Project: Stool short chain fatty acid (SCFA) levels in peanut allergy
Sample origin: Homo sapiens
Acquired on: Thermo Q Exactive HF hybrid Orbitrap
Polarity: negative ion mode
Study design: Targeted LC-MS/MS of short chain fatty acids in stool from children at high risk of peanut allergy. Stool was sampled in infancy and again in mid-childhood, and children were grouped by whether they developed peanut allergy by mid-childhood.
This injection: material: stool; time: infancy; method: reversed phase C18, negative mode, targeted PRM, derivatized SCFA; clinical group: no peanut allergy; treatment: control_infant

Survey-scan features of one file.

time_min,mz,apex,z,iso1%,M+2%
6.64,445.939,5.3e3,-,-,-
6.64,299.115,1.5e4,-,-,-
6.64,182.921,1.1e4,-,-,-
6.64,270.949,5.4e3,-,-,-
6.64,299.935,1.6e4,-,-,-
6.64,359.946,1.1e4,-,-,-
6.64,247.963,7.8e3,-,-,-
6.64,289.906,7.5e3,-,-,-
6.64,310.963,5.6e3,-,-,-
6.64,354.898,5.5e3,-,-,-
6.65,377.951,1.5e4,-,-,-
6.65,252.099,1.4e4,-,-,-
6.65,281.010,1.1e4,-,-,-
6.65,163.039,6.5e3,-,-,-
6.65,468.897,5.0e3,-,-,-
6.65,158.892,5.0e3,-,-,-
6.66,185.916,6.5e3,-,-,-
6.66,166.014,4.8e3,-,-,-
6.66,235.991,1.2e4,-,-,-
6.67,199.899,9.4e3,-,-,-
6.67,180.813,5.5e3,-,-,-
6.67,332.932,4.8e3,-,-,-
6.67,388.913,4.8e3,-,-,-
6.68,234.052,6.8e3,-,-,-
6.69,385.224,2.7e4,-,-,-
6.69,449.228,2.4e4,1,27,-
6.69,174.915,2.2e4,-,-,-
6.69,432.237,2.1e4,1,29,-
6.69,422.208,1.1e4,-,-,-
6.69,235.862,1.1e4,-,-,-
6.69,180.930,1.0e4,-,-,-
6.69,448.220,1.0e4,-,-,-
6.69,249.032,9.8e3,-,-,-
6.69,386.232,1.5e4,-,-,-
6.69,469.914,7.0e3,-,-,-
6.69,298.888,5.2e3,-,-,-
6.70,320.891,7.5e3,-,-,-
6.70,167.071,5.9e3,-,-,-
6.70,164.895,5.1e3,-,-,-
6.70,296.883,5.1e3,-,-,-
6.70,453.927,5.0e3,-,-,-
6.70,366.888,5.0e3,-,-,-
6.71,174.997,2.4e4,-,-,-
6.71,215.010,2.2e4,-,-,-
6.71,305.918,1.5e4,-,-,-
6.71,181.016,1.1e4,-,-,-
6.71,314.924,1.1e4,-,-,-
6.71,238.047,1.1e4,-,-,-
6.71,268.094,6.0e3,-,-,-
6.71,468.897,4.9e3,-,-,-
6.71,365.889,8.6e3,-,-,-
6.71,411.855,6.6e3,-,-,-
6.71,166.014,6.3e3,-,-,-
6.71,441.893,5.3e3,-,-,-
6.72,160.841,5.0e3,-,-,-
6.72,427.152,7.1e3,-,-,-
6.72,314.100,6.5e3,-,-,-
6.72,261.893,5.3e3,-,-,-
6.72,364.157,4.9e3,-,-,-
6.73,199.899,9.8e3,-,-,-
6.73,295.882,5.1e3,-,-,-
6.73,355.856,5.0e3,-,-,-
6.74,317.892,6.2e3,-,-,-
6.74,442.130,1.8e4,-,-,-
6.74,193.050,6.2e3,-,-,-
6.74,364.200,5.9e3,-,-,-
6.74,443.832,5.7e3,-,-,-
6.74,365.903,4.8e3,-,-,-
6.75,307.142,7.1e3,-,-,-
6.75,276.923,5.0e3,-,-,-
6.75,172.941,2.8e4,-,-,-
6.75,154.014,2.0e4,-,-,-
6.75,264.063,1.3e4,-,-,-
6.75,329.839,5.9e3,-,-,-
6.75,284.932,5.0e3,-,-,-
6.75,183.913,4.8e3,-,-,-
6.75,271.050,6.2e3,-,-,-
6.75,254.942,6.1e3,-,-,-
6.75,255.085,5.4e3,-,-,-
6.76,355.126,1.7e4,-,-,-
6.76,213.904,5.6e3,-,-,-
6.76,161.893,5.0e3,-,-,-
6.76,277.067,1.2e4,-,-,-
6.76,199.899,8.8e3,-,-,-
6.76,152.925,8.1e3,-,-,-
6.77,333.895,6.0e3,-,-,-
6.77,215.010,3.1e4,-,-,-
6.77,188.100,1.8e4,-,-,-
6.77,319.105,1.2e4,-,-,-
6.77,171.019,6.5e3,-,-,-
6.77,168.002,5.3e3,-,-,-
6.78,182.921,1.1e4,-,-,-
6.78,180.930,1.2e4,-,-,-
6.78,234.934,6.8e3,-,-,-
6.78,219.931,6.3e3,-,-,-
6.78,156.987,6.1e3,-,-,-
6.78,295.906,4.8e3,-,-,-
6.79,280.939,7.2e3,-,-,-
6.79,173.118,5.3e3,-,-,-
6.79,264.910,5.2e3,-,-,-
